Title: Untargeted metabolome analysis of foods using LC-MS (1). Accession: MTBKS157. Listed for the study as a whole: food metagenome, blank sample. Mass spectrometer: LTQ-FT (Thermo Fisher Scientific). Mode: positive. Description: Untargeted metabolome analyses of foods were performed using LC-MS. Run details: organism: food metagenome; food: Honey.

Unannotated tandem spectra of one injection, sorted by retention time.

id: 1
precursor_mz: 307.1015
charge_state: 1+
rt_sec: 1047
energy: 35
mz: [289.0060, 270.9901, 144.9395, 199.0295, 243.0594, 228.9348, 252.9993, 127.0312, 261.0504, 162.9487, 278.8987, 241.0455, 211.0255, 258.9012, 217.1612, 235.0867, 182.8788, 224.8469, 204.9818, 116.9583]
intensity: [100, 39, 16, 16, 12, 12, 11, 10, 10, 9, 8, 8, 5, 5, 4, 4, 3, 3, 3, 3]

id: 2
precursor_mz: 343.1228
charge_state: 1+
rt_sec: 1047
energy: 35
mz: [325.0176, 325.8882, 289.0446, 306.9996, 271.1147, 290.0824, 198.7935, 258.8500, 252.9787, 272.1702, 163.0127, 127.0657, 241.1634, 308.0672, 181.0148, 227.8713, 276.2692]
intensity: [100, 55, 38, 34, 24, 19, 15, 12, 8, 6, 5, 5, 4, 3, 3, 3, 3]

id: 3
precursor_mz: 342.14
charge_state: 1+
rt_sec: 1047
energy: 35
mz: [325.0078, 288.9316, 324.3114, 270.8906, 162.8085, 180.0191, 259.1163, 203.8933, 282.3477, 110.9683, 307.1669, 96.8612]
intensity: [100, 65, 41, 20, 17, 9, 5, 4, 3, 3, 3, 3]

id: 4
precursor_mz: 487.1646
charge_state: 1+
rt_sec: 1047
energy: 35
mz: [325.9767, 470.4021, 324.9566, 469.6778, 289.9726, 440.4145, 362.2051, 475.0755, 270.7684, 289.0145, 452.0826, 307.8118, 258.9551, 422.1563, 378.3297, 447.2861, 380.0199, 339.2767, 207.9356, 271.8386, 385.0142, 471.2612]
intensity: [100, 43, 41, 33, 17, 14, 11, 9, 9, 9, 9, 8, 8, 8, 7, 6, 6, 6, 6, 6, 5, 5]

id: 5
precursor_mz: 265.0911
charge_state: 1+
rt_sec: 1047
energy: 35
mz: [247.1687, 209.1231, 223.2467, 217.2161, 219.1381, 159.0859, 221.1142, 160.8620, 114.8777, 149.0184, 179.0474, 175.0980, 246.1441]
intensity: [100, 17, 16, 13, 13, 10, 9, 7, 7, 7, 7, 4, 3]

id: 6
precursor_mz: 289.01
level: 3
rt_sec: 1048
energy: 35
mz: [271.2245, 261.1161, 270.5870, 242.9321, 222.9378, 210.9062, 198.9889, 217.0931, 253.1453, 183.0614, 229.0219, 173.0178, 193.0242, 175.0548, 213.2775, 123.0200, 127.0069, 245.2895, 259.3652, 98.8030, 240.9470, 203.0954]
intensity: [100, 24, 21, 17, 17, 17, 16, 16, 15, 15, 12, 10, 10, 7, 7, 7, 7, 7, 5, 5, 5, 5]

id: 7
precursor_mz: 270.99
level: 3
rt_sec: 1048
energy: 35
mz: [243.1268, 253.0538, 241.1926, 199.2625, 222.9396, 225.1903, 176.9837, 126.9161, 163.2076, 262.5943, 187.0081, 210.9499, 207.2688, 115.0287, 201.0216, 96.8189, 124.9333, 165.0074, 194.9827, 144.8191, 216.8337, 81.0526]
intensity: [100, 90, 57, 47, 40, 39, 36, 28, 27, 24, 23, 19, 19, 19, 19, 18, 17, 15, 15, 13, 12, 12]

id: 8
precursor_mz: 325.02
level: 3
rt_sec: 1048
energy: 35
mz: [289.0090, 271.2318, 307.0874, 216.8804, 295.1146, 279.1530, 162.9352, 211.2671, 254.8849, 282.9633, 220.9695, 269.0609, 252.9752, 258.9642, 205.2694, 218.9537]
intensity: [100, 40, 17, 16, 12, 11, 11, 9, 9, 7, 7, 7, 6, 5, 4, 4]

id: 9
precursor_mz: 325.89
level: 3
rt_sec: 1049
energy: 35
mz: [163.8943, 289.4601, 288.6937, 307.3281, 243.2262, 284.2893, 290.1413, 241.0613, 272.1864]
intensity: [100, 50, 48, 45, 32, 23, 21, 21, 13]

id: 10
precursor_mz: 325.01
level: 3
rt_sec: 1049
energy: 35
mz: [288.9705, 271.1288, 307.0182, 259.0183, 145.0281, 162.9324, 229.0989]
intensity: [100, 23, 21, 18, 11, 8, 6]

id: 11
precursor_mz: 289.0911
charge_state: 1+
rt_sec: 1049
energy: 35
mz: [271.0676, 252.9222, 127.0222, 243.0800, 144.9227, 162.8563, 223.0036, 211.0504, 198.9412, 229.0905, 240.9743, 225.1535, 261.0975, 235.0424, 193.0608, 181.0044, 280.2230, 157.0375, 259.2464, 108.8691, 215.0398]
intensity: [100, 35, 32, 13, 11, 11, 11, 10, 7, 7, 7, 7, 6, 6, 5, 4, 4, 3, 3, 3, 3]

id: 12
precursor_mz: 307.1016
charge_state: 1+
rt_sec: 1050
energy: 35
mz: [288.9635, 270.9637, 145.0172, 162.9385, 252.9735, 229.0281, 241.0686, 126.9787, 243.0148, 261.1179, 258.9650, 198.9177, 278.8794, 225.0381, 202.9937, 216.9270]
intensity: [100, 39, 13, 11, 9, 8, 8, 8, 8, 7, 6, 6, 5, 5, 4, 4]

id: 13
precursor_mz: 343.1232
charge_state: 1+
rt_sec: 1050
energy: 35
mz: [325.0015, 288.9240, 325.9926, 306.9531, 271.0881, 259.0029, 198.8353, 289.8928, 253.0798, 126.8874, 228.8811, 216.9636, 181.1035, 276.9428, 186.9179, 241.0840, 272.0559]
intensity: [100, 52, 39, 31, 25, 19, 13, 12, 9, 7, 5, 5, 4, 4, 3, 3, 3]

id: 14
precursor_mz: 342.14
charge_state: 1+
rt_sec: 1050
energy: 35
mz: [325.0406, 288.9369, 258.8698, 307.0852, 162.9686, 145.0065, 306.2286, 209.9812]
intensity: [100, 63, 9, 8, 6, 5, 4, 3]

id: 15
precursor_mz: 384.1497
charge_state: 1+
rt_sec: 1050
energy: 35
mz: [324.8979, 366.3809, 205.0077, 222.0475, 367.2249, 271.0790, 331.0152, 355.9680, 239.8709, 258.2512, 348.3177, 313.0624, 204.0431, 246.8980, 259.0048]
intensity: [100, 45, 16, 13, 11, 9, 8, 8, 5, 5, 5, 4, 4, 4, 4]

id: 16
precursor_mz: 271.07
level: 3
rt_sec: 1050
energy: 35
mz: [253.1865, 126.9594, 235.0103, 243.2044, 225.0748, 241.1593, 193.1655, 222.9832, 180.9763, 168.9454, 145.0575, 98.7841, 125.0133, 96.9507, 211.3690, 156.8844, 228.9738, 204.8494, 185.1348, 206.8701, 243.9733, 141.1822]
intensity: [100, 31, 25, 22, 19, 18, 18, 12, 11, 11, 10, 9, 8, 8, 7, 7, 6, 6, 6, 5, 5, 4]

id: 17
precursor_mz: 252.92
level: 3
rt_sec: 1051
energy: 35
mz: [235.1055, 216.9523, 193.1735, 225.3693, 98.9654, 222.9332, 179.1331, 209.1149, 204.1657, 108.7722, 85.0833, 126.7114, 197.2441, 110.7994, 112.9919, 181.1509, 144.7981, 163.1030, 211.3536, 165.0198, 207.2776]
intensity: [100, 77, 71, 55, 35, 31, 25, 23, 23, 20, 17, 16, 15, 14, 14, 10, 9, 8, 8, 5, 5]

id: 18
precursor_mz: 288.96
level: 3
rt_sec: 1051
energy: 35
mz: [271.2287, 253.0216, 270.6246, 260.9735, 243.1945, 229.1208, 210.8843, 179.0066, 193.5564, 227.0291, 128.9795, 187.0847, 145.0327, 177.0853, 240.8795, 98.9757, 115.1275, 156.9165, 125.1048, 213.0617, 116.8334, 199.1840]
intensity: [100, 54, 36, 33, 31, 25, 19, 17, 14, 13, 12, 11, 11, 9, 9, 9, 9, 8, 8, 7, 7, 7]

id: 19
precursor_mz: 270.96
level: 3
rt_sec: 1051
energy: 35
mz: [253.1653, 225.0719, 211.0931, 235.0036, 97.0524, 188.9901, 223.0051, 207.1291, 241.1145, 242.8436, 226.9526, 151.1340, 217.0537, 173.1111, 126.9278, 144.7316, 197.0692, 138.9152, 177.3334]
intensity: [100, 43, 24, 18, 16, 16, 15, 14, 11, 11, 7, 7, 7, 6, 6, 4, 4, 4, 3]

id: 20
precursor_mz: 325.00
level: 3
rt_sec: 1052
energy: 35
mz: [237.1492, 297.4706, 283.2843, 258.9854, 289.0867]
intensity: [100, 42, 35, 26, 6]

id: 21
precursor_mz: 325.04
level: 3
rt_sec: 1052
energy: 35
mz: [289.0546, 306.9468, 163.1351, 259.0249, 271.0724, 216.9453]
intensity: [100, 26, 14, 14, 10, 6]

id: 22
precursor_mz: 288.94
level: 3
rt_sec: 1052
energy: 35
mz: [224.6862]
intensity: [100]

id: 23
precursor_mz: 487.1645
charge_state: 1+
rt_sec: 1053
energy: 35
mz: [324.9065, 288.8610, 271.0904, 258.8740, 306.9046, 450.9201, 144.9874, 433.3671]
intensity: [100, 25, 10, 9, 9, 5, 4, 4]

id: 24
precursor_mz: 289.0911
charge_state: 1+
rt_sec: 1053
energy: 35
mz: [270.9999, 253.1023, 126.8821, 222.9036, 162.8511, 144.9636, 243.0609, 280.0672, 241.0392, 225.1555, 210.9946, 260.9872, 229.0014, 207.9670, 108.9660, 235.0677, 198.9355, 207.0028]
intensity: [100, 41, 29, 11, 10, 10, 8, 8, 8, 7, 6, 5, 5, 5, 4, 4, 4, 3]

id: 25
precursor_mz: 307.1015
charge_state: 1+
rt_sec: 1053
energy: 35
mz: [289.0356, 271.0835, 260.9912, 199.0250, 162.9574, 229.0565, 144.9406, 253.0977, 258.7296, 278.9926, 126.9406, 241.0318, 243.1668, 223.0090, 217.1208, 181.0301, 210.9741, 183.0410, 225.0262, 247.0663]
intensity: [100, 51, 18, 17, 16, 14, 14, 11, 9, 9, 9, 9, 6, 6, 6, 5, 4, 4, 4, 3]

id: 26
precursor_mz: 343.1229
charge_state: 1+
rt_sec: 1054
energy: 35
mz: [324.9966, 199.0251, 307.0061, 258.9675, 289.0801, 219.1806, 277.0207, 326.1779, 301.1663, 155.0336, 271.2041, 153.1096, 279.0536, 235.0356, 223.0422, 238.1466, 187.0299, 193.2376, 328.1802, 278.2260, 315.2792, 312.2197]
intensity: [100, 22, 20, 16, 14, 14, 12, 11, 11, 10, 9, 9, 8, 8, 7, 7, 7, 6, 5, 4, 4, 4]

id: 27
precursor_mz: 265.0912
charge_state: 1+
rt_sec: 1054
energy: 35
mz: [247.1519, 229.0560, 237.2045, 205.1496, 201.2444, 218.9975, 102.9150, 209.0347, 164.8178, 125.1072, 168.8824, 175.1278, 180.9601, 248.7849, 131.0993, 171.0111, 222.2228, 137.9304, 184.9202]
intensity: [100, 50, 31, 30, 26, 19, 16, 16, 14, 14, 12, 11, 11, 9, 8, 7, 6, 6, 5]

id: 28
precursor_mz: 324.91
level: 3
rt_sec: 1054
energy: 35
mz: [288.9265, 271.0217, 162.8699, 258.7770, 306.8422, 287.7201, 216.9714, 253.0158, 153.2718]
intensity: [100, 19, 17, 13, 10, 9, 4, 4, 3]

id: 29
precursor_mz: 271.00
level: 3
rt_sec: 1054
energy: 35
mz: [253.1043, 127.0594, 164.8501, 211.1917, 204.8965, 144.9715, 193.0385, 235.0395, 243.0959, 143.0622, 189.0109, 241.0737, 175.0225, 187.0445, 124.9842, 168.8263, 81.1527, 160.9460, 223.1455, 166.9975, 195.1848, 180.9377]
intensity: [100, 65, 29, 28, 27, 26, 24, 22, 22, 22, 21, 21, 20, 20, 15, 14, 14, 13, 12, 11, 10, 10]

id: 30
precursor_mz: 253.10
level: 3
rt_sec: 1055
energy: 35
mz: [189.0973, 235.0585, 225.2856, 207.1852, 217.0925, 223.2098, 181.2986, 191.2389, 177.1741, 126.8947, 205.0712, 109.0727, 96.9133, 195.2412, 121.0508, 169.2410, 85.1115, 179.0006, 110.9044, 193.1275]
intensity: [100, 81, 56, 51, 45, 45, 40, 36, 34, 30, 30, 20, 19, 16, 13, 13, 10, 9, 8, 6]

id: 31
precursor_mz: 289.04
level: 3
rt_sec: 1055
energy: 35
mz: [271.0609, 225.0639, 145.0020, 227.0953, 261.0459, 253.0023, 235.1852, 160.9382, 241.0486, 229.0857, 216.9927, 152.9973, 114.8693, 126.9086, 117.0258, 187.1007, 193.0129, 258.8007, 240.3947, 214.6146, 211.2219, 169.0252]
intensity: [100, 22, 22, 21, 16, 15, 11, 10, 9, 8, 8, 7, 7, 6, 6, 6, 6, 6, 6, 5, 5, 5]

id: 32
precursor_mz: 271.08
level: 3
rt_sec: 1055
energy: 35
mz: [253.0974, 241.1297, 173.0791, 223.1101, 224.9516, 243.0187, 234.9249, 188.9350, 126.9266, 145.0422, 177.0139, 97.0179, 165.0351, 215.4357, 210.9653, 187.1983, 169.0330, 207.1394]
intensity: [100, 52, 45, 44, 41, 26, 24, 23, 21, 16, 13, 11, 10, 9, 8, 7, 6, 5]

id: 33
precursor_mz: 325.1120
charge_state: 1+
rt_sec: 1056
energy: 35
mz: [288.8907, 270.9566, 288.2585, 306.9503, 258.9108, 162.8546, 253.0253, 144.9294, 126.9599, 258.0298, 216.9605, 246.9946]
intensity: [100, 29, 18, 17, 14, 13, 10, 9, 4, 3, 3, 3]

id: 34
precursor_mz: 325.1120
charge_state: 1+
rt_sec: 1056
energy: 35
mz: [289.8549, 271.9492, 308.0078, 269.2679, 259.7926, 288.7630, 254.0633, 163.9770, 144.8923, 162.7954, 270.2447, 217.9659]
intensity: [100, 20, 20, 16, 14, 8, 8, 5, 5, 4, 4, 3]

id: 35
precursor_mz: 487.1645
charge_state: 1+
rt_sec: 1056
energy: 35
mz: [324.9589, 288.7835, 451.0416, 469.1592, 270.7619, 258.7285, 468.4330, 252.9102, 222.8709]
intensity: [100, 14, 9, 5, 5, 4, 4, 3, 3]

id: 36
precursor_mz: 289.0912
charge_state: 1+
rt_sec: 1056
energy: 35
mz: [271.0571, 253.0231, 126.9562, 223.0381, 144.8908, 242.9599, 162.8808, 280.0980, 241.1542, 261.1606, 225.0234, 199.0304, 211.1071, 235.0259, 259.1300, 204.9904, 215.1027, 186.8535, 96.8869, 217.1259, 152.9493, 108.9622]
intensity: [100, 47, 39, 23, 17, 16, 10, 10, 10, 9, 9, 9, 8, 7, 6, 5, 4, 4, 3, 3, 3, 3]

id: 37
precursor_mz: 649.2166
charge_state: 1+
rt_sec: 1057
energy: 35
mz: [324.8734, 289.0286, 486.6989, 271.0442, 627.7640, 469.1338, 630.4755, 223.0572, 612.8840, 367.0789, 543.1496]
intensity: [100, 23, 18, 9, 6, 6, 6, 5, 5, 4, 4]

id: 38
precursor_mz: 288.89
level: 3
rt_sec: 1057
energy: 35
mz: [253.0006, 271.0774, 127.0153, 229.1067, 223.1021, 145.1019, 110.9188, 241.0776, 233.2708, 211.1931, 213.0215, 195.2074, 206.9108, 193.1059, 162.8601, 261.0952, 177.1495, 83.1730, 202.9108, 242.8339]
intensity: [100, 81, 17, 17, 11, 11, 9, 8, 8, 8, 8, 6, 5, 5, 5, 5, 5, 4, 4, 3]

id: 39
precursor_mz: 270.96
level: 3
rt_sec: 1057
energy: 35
mz: [253.0297, 241.1105, 192.9618, 126.8315, 235.1286, 223.1339, 207.1322, 98.9102, 110.8641, 145.0557, 151.0365, 225.0153, 181.1543, 217.0072, 204.9968, 161.0014, 97.0111, 153.1510, 109.0977, 172.8946, 243.0801, 187.2351]
intensity: [100, 70, 19, 19, 19, 13, 12, 11, 9, 9, 9, 8, 8, 8, 7, 7, 7, 6, 5, 5, 4, 4]

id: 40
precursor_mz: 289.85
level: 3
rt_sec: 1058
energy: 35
mz: [190.2945, 254.1637, 109.9509, 261.9686, 212.1539, 117.9365]
intensity: [100, 79, 65, 61, 59, 37]

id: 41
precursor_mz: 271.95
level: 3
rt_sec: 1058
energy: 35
mz: [254.1402, 244.1800, 242.1146, 139.1378, 217.9949, 127.9162, 111.9201, 193.1182, 194.3933, 236.2711, 141.8707, 133.9811, 235.6307, 185.1996]
intensity: [100, 70, 64, 50, 37, 33, 22, 19, 17, 16, 16, 14, 14, 13]

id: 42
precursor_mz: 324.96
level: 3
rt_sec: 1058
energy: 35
mz: [289.0987, 270.7161, 288.4914, 163.0535, 307.0683, 216.5048, 157.0000]
intensity: [100, 48, 39, 13, 11, 6, 5]

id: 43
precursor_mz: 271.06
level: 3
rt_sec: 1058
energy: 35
mz: [253.1857, 126.9097, 210.8822, 195.1983, 193.0751, 235.1236, 169.1642, 243.0759, 241.0236, 165.1808, 180.9694, 179.1605, 199.0516, 161.0538, 187.2701, 149.2928, 211.5022, 225.2478, 123.0181, 207.0334, 163.0257, 99.0481]
intensity: [100, 48, 30, 25, 25, 24, 23, 21, 20, 20, 19, 18, 18, 16, 15, 15, 15, 14, 14, 12, 12, 11]

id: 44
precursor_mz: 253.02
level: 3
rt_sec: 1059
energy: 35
mz: [235.0283, 206.9471, 197.1041, 161.0754, 136.7432, 134.9906, 190.5760, 120.8761, 216.8708, 222.8457, 188.6765, 107.3811, 80.8951, 169.2616, 97.0422, 167.2422, 225.3161, 178.7598, 127.0086, 108.9502]
intensity: [100, 41, 35, 34, 23, 20, 18, 18, 17, 17, 12, 12, 11, 11, 9, 7, 7, 7, 6, 6]

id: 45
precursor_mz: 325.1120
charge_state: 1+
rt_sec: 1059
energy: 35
mz: [288.8462, 271.0757, 258.7697, 162.8717, 306.9692, 253.0120, 144.8367, 127.0528, 247.0025]
intensity: [100, 24, 14, 12, 11, 8, 6, 3, 3]

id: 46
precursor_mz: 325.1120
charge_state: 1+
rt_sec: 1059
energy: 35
mz: [289.9300, 289.3224, 271.9349, 259.9647, 269.1612, 308.1494, 162.8878, 254.0231, 163.9624, 259.1821, 145.8582, 144.8369, 218.0189, 268.1875]
intensity: [100, 32, 30, 16, 15, 15, 9, 8, 7, 4, 4, 3, 3, 3]

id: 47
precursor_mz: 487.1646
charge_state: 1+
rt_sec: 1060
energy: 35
mz: [325.0259, 288.9879, 450.9080, 469.3367, 271.0488, 307.0542, 258.9589]
intensity: [100, 17, 11, 6, 6, 5, 4]

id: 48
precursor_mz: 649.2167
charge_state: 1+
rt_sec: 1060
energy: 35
mz: [325.0355, 486.8377, 289.1862, 559.4151, 468.9064, 271.0163, 451.3422, 397.0701]
intensity: [100, 37, 17, 14, 7, 7, 4, 3]

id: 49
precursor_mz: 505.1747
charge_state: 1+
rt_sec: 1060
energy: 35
mz: [486.8181, 325.1414, 487.5133, 343.2640, 342.3553, 489.3680, 468.8397, 367.2311, 282.1992, 457.0013, 360.9291, 192.9508, 287.0373, 309.0245, 378.1926]
intensity: [100, 88, 29, 29, 28, 26, 19, 15, 13, 11, 8, 7, 6, 6, 5]

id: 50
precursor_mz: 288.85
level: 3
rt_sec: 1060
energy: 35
mz: [270.9674, 253.1194, 211.0156, 242.9980, 235.0848, 223.0461, 97.0002, 206.9738, 144.8591, 127.1497, 195.0164, 241.1180, 261.1619, 181.3746, 192.9964, 164.9905, 145.5840, 191.1467, 170.8618, 204.8034, 229.1614, 203.2533]
intensity: [100, 65, 16, 13, 13, 11, 11, 10, 10, 9, 9, 7, 6, 5, 5, 5, 4, 4, 4, 4, 4, 3]

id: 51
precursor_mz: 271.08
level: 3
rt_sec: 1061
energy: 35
mz: [253.0279, 241.0959, 235.0936, 193.0571, 126.9536, 180.9229, 162.8342, 225.1219, 96.9839, 222.9089, 175.0715, 176.9567, 153.0780, 204.9799, 198.7885, 179.0840, 141.1089, 183.0607, 110.6604, 98.8303, 145.0302, 212.7614]
intensity: [100, 95, 46, 45, 35, 24, 20, 14, 14, 12, 11, 10, 9, 9, 8, 7, 7, 7, 7, 7, 6, 6]

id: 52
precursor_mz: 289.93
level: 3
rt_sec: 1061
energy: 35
mz: [272.1638, 254.1252, 175.9374, 217.9927, 157.1147, 244.3151, 182.1255, 186.0918, 200.1509, 212.0362, 262.4590, 145.8796, 86.2210, 108.9605, 223.6310, 226.1144, 100.9205]
intensity: [100, 79, 44, 37, 33, 22, 21, 19, 18, 16, 16, 15, 15, 13, 11, 10, 7]

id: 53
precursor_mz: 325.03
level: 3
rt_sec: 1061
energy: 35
mz: [288.8723, 258.8021, 307.2214, 271.0303, 162.9803, 207.3839, 145.0090, 251.5512, 253.3358]
intensity: [100, 66, 31, 31, 24, 23, 17, 14, 6]

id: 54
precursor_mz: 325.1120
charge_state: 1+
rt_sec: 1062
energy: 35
mz: [288.8084, 271.0233, 306.9694, 258.8686, 162.8283, 252.9794, 144.9189]
intensity: [100, 23, 12, 12, 11, 9, 6]

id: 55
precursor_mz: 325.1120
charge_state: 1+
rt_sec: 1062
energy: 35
mz: [290.0610, 272.0381, 289.3475, 254.0357, 308.1195, 162.8669, 260.0734, 144.8868, 146.0026, 163.8309, 248.0510, 128.0218, 97.0139, 230.1404, 200.0072, 269.1613]
intensity: [100, 40, 40, 14, 13, 12, 9, 8, 7, 7, 5, 4, 4, 4, 3, 3]

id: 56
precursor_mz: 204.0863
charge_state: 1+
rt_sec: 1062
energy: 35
mz: [167.9430, 113.9274, 186.1236, 125.9754, 137.9409, 156.0585, 95.9719, 143.9064, 149.9565, 144.9945]
intensity: [100, 52, 45, 27, 25, 19, 15, 11, 7, 5]

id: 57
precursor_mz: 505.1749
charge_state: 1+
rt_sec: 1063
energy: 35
mz: [324.9753, 487.3103, 289.1433, 450.9595, 343.1962, 385.0021, 329.0869, 505.1745, 241.0280, 209.1317]
intensity: [100, 42, 17, 16, 14, 9, 7, 6, 6, 6]

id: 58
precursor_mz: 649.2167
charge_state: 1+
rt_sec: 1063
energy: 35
mz: [324.9751, 486.6503, 288.9572, 271.1107, 631.3262, 407.1813, 630.5897, 523.1495, 288.0919, 323.9113, 306.9597, 616.1685, 433.3710]
intensity: [100, 23, 22, 14, 9, 8, 7, 7, 6, 6, 5, 5, 3]

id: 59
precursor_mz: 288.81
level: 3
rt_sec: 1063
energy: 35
mz: [271.0111, 126.9794, 253.0229, 222.9118, 243.0237, 176.9075, 108.8632, 228.9260, 143.0450, 211.1195, 101.0251, 146.8676, 139.0663, 226.9224, 171.1294, 258.5182, 96.7990, 224.9639]
intensity: [100, 40, 36, 18, 14, 13, 10, 10, 10, 8, 7, 7, 7, 6, 5, 4, 4, 4]

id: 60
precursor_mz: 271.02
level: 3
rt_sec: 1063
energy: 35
mz: [253.0969, 241.1559, 235.1316, 193.1381, 127.0155, 207.1016, 190.8701, 224.9789, 180.8544, 243.1129, 212.9503, 188.9913, 109.0705, 216.9614, 211.0349, 151.0618, 144.9589, 223.0554, 96.8388, 149.1222, 168.9539, 165.1631]
intensity: [100, 97, 50, 49, 48, 35, 24, 19, 16, 15, 15, 13, 13, 13, 12, 12, 11, 10, 8, 8, 8, 6]
